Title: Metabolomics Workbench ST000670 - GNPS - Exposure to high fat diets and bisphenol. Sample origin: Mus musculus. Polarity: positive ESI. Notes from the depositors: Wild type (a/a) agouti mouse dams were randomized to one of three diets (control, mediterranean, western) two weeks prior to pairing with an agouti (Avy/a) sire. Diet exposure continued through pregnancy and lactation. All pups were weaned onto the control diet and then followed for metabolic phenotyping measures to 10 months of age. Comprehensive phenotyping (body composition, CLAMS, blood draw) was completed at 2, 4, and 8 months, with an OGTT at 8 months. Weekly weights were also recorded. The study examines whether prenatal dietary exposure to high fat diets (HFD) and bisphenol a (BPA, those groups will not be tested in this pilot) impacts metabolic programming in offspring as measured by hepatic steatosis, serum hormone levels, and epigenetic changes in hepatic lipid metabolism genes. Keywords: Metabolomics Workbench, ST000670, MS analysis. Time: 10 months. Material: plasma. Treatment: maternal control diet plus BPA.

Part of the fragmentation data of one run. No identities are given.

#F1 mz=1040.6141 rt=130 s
mz:492.3452 int:0.03; mz:508.3763 int:0.02; mz:509.3784 int:0.02; mz:510.3568 int:1.00; mz:547.3323 int:0.10
mz:553.2578 int:0.11; mz:618.3809 int:0.03; mz:760.5776 int:0.68; mz:1040.6268 int:0.17

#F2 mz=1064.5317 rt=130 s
mz:509.3811 int:0.04; mz:510.3571 int:0.97; mz:531.2747 int:0.20; mz:532.3355 int:0.04; mz:533.3417 int:0.06
mz:553.2558 int:0.14; mz:576.3323 int:1.00; mz:760.5809 int:0.16; mz:1040.6289 int:0.16; mz:1064.5441 int:0.14

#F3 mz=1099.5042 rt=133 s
mz:487.2784 int:0.02; mz:531.2735 int:0.32; mz:546.3537 int:0.13; mz:547.3563 int:0.16; mz:548.3013 int:0.08
mz:548.3604 int:0.11; mz:569.2304 int:1.00; mz:590.3314 int:0.02; mz:1078.6035 int:0.21; mz:1099.4989 int:0.20

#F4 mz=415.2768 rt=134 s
mz:313.2038 int:0.11; mz:331.2144 int:0.12; mz:373.2244 int:0.03; mz:377.2678 int:0.03; mz:399.3073 int:1.00
mz:415.2810 int:0.16

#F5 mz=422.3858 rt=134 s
mz:195.1220 int:0.04; mz:313.2027 int:0.27; mz:331.2155 int:0.44; mz:355.2135 int:0.04; mz:373.2252 int:0.06
mz:373.2565 int:0.05; mz:377.2706 int:0.04; mz:399.3075 int:1.00; mz:415.2831 int:0.41; mz:422.3837 int:0.21

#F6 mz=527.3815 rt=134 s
mz:184.0728 int:0.20; mz:185.0750 int:0.10; mz:186.0771 int:0.10; mz:187.0823 int:0.03; mz:399.3100 int:0.05
mz:455.1367 int:0.35; mz:510.1916 int:0.05; mz:511.1971 int:1.00; mz:511.3575 int:0.36; mz:527.3778 int:0.59

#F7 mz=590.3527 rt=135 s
mz:59.0623 int:0.13; mz:511.1992 int:0.07; mz:511.3587 int:0.03; mz:527.1712 int:0.02; mz:527.3809 int:0.05
mz:530.3793 int:0.07; mz:569.2300 int:1.00

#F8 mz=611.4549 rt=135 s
mz:184.0727 int:0.03; mz:313.2047 int:0.07; mz:331.2152 int:0.11; mz:524.3653 int:0.09; mz:530.3801 int:0.11
mz:551.4343 int:0.16; mz:569.2286 int:0.47; mz:569.4417 int:0.04; mz:590.3281 int:1.00; mz:590.4291 int:0.09

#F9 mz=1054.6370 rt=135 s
mz:184.0727 int:0.11; mz:503.3083 int:0.07; mz:524.3706 int:1.00; mz:531.2738 int:0.08; mz:546.3499 int:0.06
mz:547.3641 int:0.03; mz:548.2917 int:0.03; mz:716.5502 int:0.47; mz:1036.5303 int:0.03; mz:1054.6422 int:0.21

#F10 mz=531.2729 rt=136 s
mz:119.0856 int:0.23; mz:125.0002 int:0.06; mz:133.0643 int:0.04; mz:184.0736 int:1.00; mz:397.1996 int:0.02
mz:411.1789 int:0.02; mz:472.3088 int:0.05; mz:506.3599 int:0.05; mz:524.3707 int:0.30; mz:531.2734 int:0.30

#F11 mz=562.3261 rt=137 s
mz:162.9563 int:0.04; mz:263.1286 int:0.08; mz:397.2036 int:0.06; mz:489.2879 int:0.10; mz:503.2543 int:0.17
mz:531.2750 int:0.56; mz:546.3549 int:0.04; mz:548.3026 int:0.09; mz:548.3603 int:0.23; mz:562.3263 int:1.00

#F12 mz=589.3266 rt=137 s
mz:59.0625 int:0.16; mz:263.1263 int:0.02; mz:397.1988 int:0.03; mz:489.2777 int:0.01; mz:503.2536 int:0.04
mz:531.2753 int:0.20; mz:548.3636 int:0.02; mz:562.3267 int:0.17; mz:576.3320 int:0.23; mz:589.3278 int:1.00

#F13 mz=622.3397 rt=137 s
mz:503.2565 int:0.02; mz:506.3034 int:0.03; mz:531.2760 int:0.10; mz:562.3264 int:0.10; mz:576.3339 int:0.09
mz:587.5483 int:0.03; mz:589.3275 int:0.80; mz:589.4297 int:1.00; mz:589.6804 int:0.03; mz:622.3388 int:0.29

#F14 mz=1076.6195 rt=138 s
mz:459.2838 int:0.06; mz:487.2800 int:0.07; mz:546.3525 int:0.79; mz:613.3416 int:0.03; mz:617.1815 int:0.06
mz:628.4999 int:0.08; mz:672.4133 int:0.05; mz:672.5272 int:0.48; mz:677.4794 int:1.00; mz:1076.6212 int:0.28

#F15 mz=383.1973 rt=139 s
mz:83.0494 int:0.06; mz:119.0846 int:0.14; mz:147.1163 int:0.03; mz:151.0965 int:0.44; mz:211.0530 int:0.03
mz:283.1461 int:0.03; mz:333.3013 int:0.30; mz:350.3269 int:0.14; mz:353.1820 int:0.02; mz:383.1985 int:1.00

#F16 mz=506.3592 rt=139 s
mz:321.0303 int:0.20; mz:327.1404 int:0.07; mz:333.2989 int:0.13; mz:350.3273 int:0.12; mz:377.0905 int:0.44
mz:383.1978 int:1.00; mz:383.3293 int:0.36; mz:433.1533 int:0.42; mz:489.2163 int:0.57; mz:506.3609 int:0.24

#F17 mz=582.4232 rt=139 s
mz:184.0733 int:0.24; mz:341.3019 int:0.03; mz:377.0902 int:0.02; mz:471.3048 int:0.11; mz:489.2164 int:0.02
mz:506.3598 int:0.06; mz:524.3710 int:1.00; mz:530.3782 int:0.27; mz:582.4257 int:0.09

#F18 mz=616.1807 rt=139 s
mz:133.0867 int:0.02; mz:177.1121 int:0.03; mz:371.2288 int:0.31; mz:524.3705 int:0.07; mz:526.3792 int:0.03
mz:567.4499 int:0.04; mz:584.4734 int:1.00; mz:616.1769 int:0.17

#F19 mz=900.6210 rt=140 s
mz:487.2772 int:0.04; mz:546.3533 int:0.69; mz:616.1759 int:0.03; mz:633.4556 int:1.00; mz:644.3211 int:0.06
mz:840.5413 int:0.11

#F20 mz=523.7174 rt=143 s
mz:86.0980 int:0.04; mz:104.1083 int:0.21; mz:125.0003 int:0.07; mz:184.0742 int:1.00; mz:258.1111 int:0.03
mz:341.3058 int:0.08; mz:447.2878 int:0.03; mz:506.3625 int:0.50

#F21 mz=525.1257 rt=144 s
mz:86.0980 int:0.04; mz:104.1083 int:0.22; mz:105.1112 int:0.06; mz:125.0002 int:0.07; mz:184.0740 int:1.00
mz:185.0770 int:0.29; mz:341.3063 int:0.03; mz:342.3101 int:0.06; mz:506.3622 int:0.07; mz:507.3654 int:0.57

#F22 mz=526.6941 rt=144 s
mz:104.1081 int:0.18; mz:105.1112 int:0.07; mz:124.9999 int:0.07; mz:184.0741 int:1.00; mz:185.0768 int:0.39
mz:186.0781 int:0.23; mz:343.3124 int:0.04; mz:507.3636 int:0.04; mz:508.3680 int:0.49; mz:524.7006 int:0.04

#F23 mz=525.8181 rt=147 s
mz:86.0978 int:0.04; mz:104.1083 int:0.17; mz:105.1112 int:0.04; mz:125.0001 int:0.07; mz:184.0741 int:1.00
mz:185.0767 int:0.23; mz:342.3096 int:0.04; mz:507.3651 int:0.31; mz:508.3669 int:0.05; mz:523.6981 int:0.03

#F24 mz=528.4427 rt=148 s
mz:125.0004 int:0.08; mz:184.0734 int:0.87; mz:185.0768 int:0.27; mz:186.0780 int:0.12; mz:342.3096 int:0.05
mz:507.3644 int:0.27; mz:508.3676 int:0.09; mz:510.3726 int:0.09; mz:525.3745 int:1.00; mz:526.3759 int:0.31

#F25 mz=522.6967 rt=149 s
mz:104.1075 int:0.05; mz:124.9997 int:0.02; mz:184.0729 int:0.37; mz:283.1738 int:0.04; mz:477.2285 int:0.07
mz:479.3919 int:0.04; mz:496.3428 int:0.04; mz:496.4196 int:0.15; mz:504.3489 int:0.11; mz:517.3510 int:1.00

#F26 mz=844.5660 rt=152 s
mz:184.0720 int:0.01; mz:341.3028 int:0.01; mz:427.2808 int:0.02; mz:471.3054 int:0.10; mz:503.2491 int:0.01
mz:506.2898 int:0.02; mz:530.3777 int:0.24; mz:546.3514 int:0.01; mz:562.3225 int:0.03; mz:844.5744 int:1.00

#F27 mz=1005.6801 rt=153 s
mz:506.3617 int:0.03; mz:524.3716 int:1.00; mz:844.5750 int:0.25; mz:1005.6848 int:0.36

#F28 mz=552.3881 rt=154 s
mz:104.1077 int:0.02; mz:184.0737 int:0.12; mz:185.0767 int:0.04; mz:186.0779 int:0.03; mz:457.3505 int:0.46
mz:534.3822 int:0.07; mz:552.3939 int:1.00

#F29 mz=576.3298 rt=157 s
mz:119.0857 int:0.45; mz:133.0645 int:0.09; mz:263.1274 int:0.12; mz:397.2013 int:0.12; mz:411.1813 int:0.08
mz:513.2975 int:0.22; mz:531.2758 int:1.00; mz:550.3865 int:0.21; mz:572.3710 int:0.46; mz:576.3334 int:0.62

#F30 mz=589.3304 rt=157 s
mz:59.0624 int:0.17; mz:263.1269 int:0.07; mz:397.2015 int:0.10; mz:411.1796 int:0.08; mz:513.2964 int:0.09
mz:531.2745 int:1.00; mz:550.3867 int:0.08; mz:572.3724 int:0.14; mz:576.3317 int:0.54; mz:589.3278 int:0.68

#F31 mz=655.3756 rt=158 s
mz:337.0246 int:0.04; mz:393.0872 int:0.04; mz:394.0905 int:0.03; mz:525.1808 int:0.07; mz:526.1844 int:0.14
mz:581.2433 int:0.16; mz:582.2452 int:0.52; mz:637.3059 int:0.11; mz:638.3069 int:1.00; mz:639.9581 int:0.03

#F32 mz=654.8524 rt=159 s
mz:337.0249 int:0.08; mz:393.0874 int:0.09; mz:394.0912 int:0.02; mz:469.1192 int:0.05; mz:525.1809 int:0.23
mz:526.1848 int:0.12; mz:581.2419 int:0.72; mz:582.2460 int:0.43; mz:637.3036 int:0.94; mz:638.3077 int:1.00

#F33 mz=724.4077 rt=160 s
mz:88.0761 int:0.01; mz:88.1132 int:0.21; mz:581.2391 int:0.01; mz:637.3053 int:0.03; mz:638.3094 int:0.01
mz:682.3636 int:0.01; mz:695.3585 int:0.21; mz:722.0907 int:0.01; mz:724.4105 int:1.00

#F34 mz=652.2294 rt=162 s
mz:184.0730 int:0.24; mz:579.2303 int:0.03; mz:581.2277 int:0.02; mz:581.2556 int:0.04; mz:635.2911 int:1.00
mz:637.3073 int:0.11

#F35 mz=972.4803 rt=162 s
mz:525.1817 int:0.02; mz:581.2450 int:0.15; mz:582.2482 int:0.03; mz:637.3061 int:1.00; mz:638.3129 int:0.24
mz:654.3334 int:0.28; mz:655.3373 int:0.06; mz:972.4865 int:0.16

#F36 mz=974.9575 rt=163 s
mz:581.2433 int:0.18; mz:637.3068 int:1.00; mz:638.3103 int:0.28; mz:639.3135 int:0.06; mz:654.3331 int:0.15
mz:659.2889 int:0.57; mz:660.2922 int:0.11; mz:972.4863 int:0.06; mz:972.9887 int:0.06; mz:974.9648 int:0.20

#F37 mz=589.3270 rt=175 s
mz:59.0630 int:0.41; mz:355.3191 int:0.02; mz:501.2952 int:0.24; mz:520.3791 int:0.02; mz:538.3880 int:0.17
mz:560.3693 int:0.48; mz:589.3278 int:1.00

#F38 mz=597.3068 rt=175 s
mz:59.0624 int:0.15; mz:455.1319 int:0.04; mz:501.2944 int:0.07; mz:538.3824 int:0.04; mz:539.4016 int:0.03
mz:560.3702 int:0.16; mz:589.3282 int:1.00; mz:589.4442 int:0.06; mz:597.3105 int:0.79

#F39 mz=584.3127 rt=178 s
mz:131.0852 int:0.03; mz:159.0800 int:0.29; mz:175.0152 int:0.06; mz:231.0784 int:0.07; mz:253.1216 int:0.04
mz:383.3306 int:0.20; mz:483.1934 int:0.15; mz:539.2571 int:0.96; mz:584.3138 int:1.00

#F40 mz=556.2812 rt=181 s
mz:159.0805 int:0.20; mz:175.0156 int:0.05; mz:184.0730 int:0.04; mz:231.0793 int:0.05; mz:357.0699 int:0.05
mz:371.2274 int:0.05; mz:373.1004 int:0.12; mz:483.1938 int:0.10; mz:539.2549 int:1.00; mz:539.3897 int:0.54

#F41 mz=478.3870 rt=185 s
mz:88.0769 int:0.03; mz:88.1138 int:0.90; mz:165.0916 int:0.07; mz:284.2964 int:0.37; mz:391.2828 int:0.22
mz:431.2201 int:0.23; mz:431.3843 int:1.00; mz:478.3886 int:0.36

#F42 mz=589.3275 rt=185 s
mz:59.0628 int:0.35; mz:119.0870 int:0.04; mz:263.1266 int:0.13; mz:397.2018 int:0.12; mz:411.1764 int:0.06
mz:531.2728 int:1.00; mz:553.2592 int:0.20; mz:569.2314 int:0.05; mz:576.3304 int:0.33; mz:589.3276 int:0.60

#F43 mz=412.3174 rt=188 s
mz:107.0710 int:0.10; mz:149.0232 int:1.00; mz:167.0337 int:0.13; mz:275.2572 int:0.93; mz:279.1559 int:0.11
mz:330.2466 int:0.19; mz:391.2834 int:0.63; mz:395.2610 int:0.20; mz:395.2943 int:0.14; mz:412.3200 int:0.32

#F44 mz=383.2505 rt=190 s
mz:323.2279 int:0.04; mz:341.2357 int:0.30; mz:359.2466 int:0.24; mz:367.2825 int:1.00; mz:383.2551 int:0.23

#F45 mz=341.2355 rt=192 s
mz:59.0634 int:0.18; mz:59.0707 int:0.02; mz:153.0752 int:0.04; mz:247.0499 int:0.09; mz:267.1566 int:0.15
mz:302.3006 int:0.15; mz:323.2175 int:0.43; mz:341.2343 int:1.00

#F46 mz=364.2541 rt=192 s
mz:228.2124 int:0.07; mz:255.2552 int:0.23; mz:323.2284 int:0.13; mz:329.2748 int:0.11; mz:329.2953 int:1.00
mz:329.3188 int:0.11; mz:341.0916 int:0.26; mz:341.2398 int:0.85; mz:347.3069 int:0.63; mz:359.2469 int:0.50

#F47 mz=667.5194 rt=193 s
mz:219.1749 int:0.32; mz:327.2212 int:0.12; mz:341.2375 int:0.14; mz:345.2313 int:0.13; mz:359.2467 int:0.12
mz:597.4016 int:0.36; mz:607.4969 int:0.23; mz:629.4019 int:0.18; mz:629.4729 int:0.06; mz:667.5174 int:1.00

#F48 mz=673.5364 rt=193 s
mz:327.2201 int:0.17; mz:329.2430 int:0.80; mz:341.2359 int:0.15; mz:345.2316 int:0.19; mz:359.2442 int:0.14
mz:367.2804 int:0.14; mz:597.3996 int:0.22; mz:607.4964 int:0.21; mz:667.5179 int:1.00; mz:673.5347 int:0.46

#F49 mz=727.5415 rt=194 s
mz:327.2201 int:0.05; mz:329.2410 int:0.02; mz:341.2362 int:0.03; mz:345.2320 int:0.03; mz:383.2521 int:0.04
mz:443.2697 int:0.15; mz:607.4966 int:0.06; mz:667.5186 int:0.70; mz:719.5612 int:1.00; mz:727.5404 int:0.07

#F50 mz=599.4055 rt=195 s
mz:219.1741 int:0.83; mz:220.1771 int:1.00; mz:221.1807 int:0.32; mz:413.2658 int:0.04; mz:471.2550 int:0.29
mz:582.3785 int:0.08; mz:599.4070 int:0.98

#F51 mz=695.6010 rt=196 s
mz:350.3040 int:0.06; mz:351.3089 int:1.00; mz:369.3235 int:0.03; mz:580.5335 int:0.03; mz:602.3554 int:0.35
mz:638.3138 int:0.03; mz:638.4291 int:0.14; mz:695.6008 int:0.24

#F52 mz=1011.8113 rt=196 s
mz:351.3080 int:0.63; mz:602.3566 int:0.08; mz:638.4269 int:0.04; mz:653.5051 int:0.05; mz:667.5153 int:1.00
mz:695.3562 int:0.05; mz:695.4638 int:0.04; mz:695.5996 int:0.16; mz:727.5425 int:0.12; mz:1011.8089 int:0.89

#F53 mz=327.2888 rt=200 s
mz:59.0512 int:0.14; mz:137.0242 int:0.21; mz:152.0605 int:0.14; mz:153.0708 int:0.09; mz:226.1913 int:0.11
mz:228.0940 int:0.17; mz:244.1324 int:0.23; mz:244.1907 int:0.79; mz:245.1700 int:0.23; mz:327.2870 int:1.00

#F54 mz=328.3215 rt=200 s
mz:57.0735 int:0.11; mz:62.0627 int:1.00; mz:93.0342 int:0.14; mz:99.0769 int:0.29; mz:168.0552 int:0.19
mz:244.1908 int:0.65; mz:311.2451 int:0.51

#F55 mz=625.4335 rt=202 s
mz:436.3405 int:0.02; mz:515.3077 int:0.48; mz:572.5916 int:0.04; mz:574.3856 int:1.00; mz:618.1975 int:0.02
mz:618.3207 int:0.23; mz:618.4011 int:0.02; mz:625.4328 int:0.37

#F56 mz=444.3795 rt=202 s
mz:57.0722 int:0.03; mz:59.0628 int:1.00; mz:299.1612 int:0.04; mz:324.2494 int:0.03; mz:342.2447 int:0.07
mz:360.2435 int:0.05; mz:384.2451 int:0.03; mz:399.2528 int:0.07; mz:427.3035 int:0.03; mz:444.3816 int:0.92

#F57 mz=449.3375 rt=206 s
mz:59.0622 int:1.00; mz:298.3103 int:0.24; mz:449.3382 int:0.47

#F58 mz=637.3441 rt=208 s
mz:184.0740 int:0.23; mz:284.2945 int:1.00; mz:353.1882 int:0.21; mz:393.0932 int:0.08; mz:478.3411 int:0.12
mz:496.3415 int:0.73; mz:496.3716 int:0.09; mz:496.4192 int:0.11; mz:581.2458 int:0.12; mz:581.2773 int:0.28

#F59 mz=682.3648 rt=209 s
mz:353.1893 int:0.03; mz:531.2726 int:0.01; mz:581.2758 int:0.04; mz:637.3035 int:0.17; mz:637.3392 int:0.31
mz:659.2966 int:0.50; mz:659.5281 int:0.02; mz:665.3426 int:0.03; mz:677.2947 int:0.04; mz:682.3609 int:1.00

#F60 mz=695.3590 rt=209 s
mz:59.0618 int:0.10; mz:525.2181 int:0.02; mz:580.5345 int:0.03; mz:581.2806 int:0.04; mz:637.3392 int:0.27
mz:659.2831 int:0.09; mz:659.3213 int:0.05; mz:665.3607 int:0.02; mz:682.3653 int:0.79; mz:695.3573 int:1.00
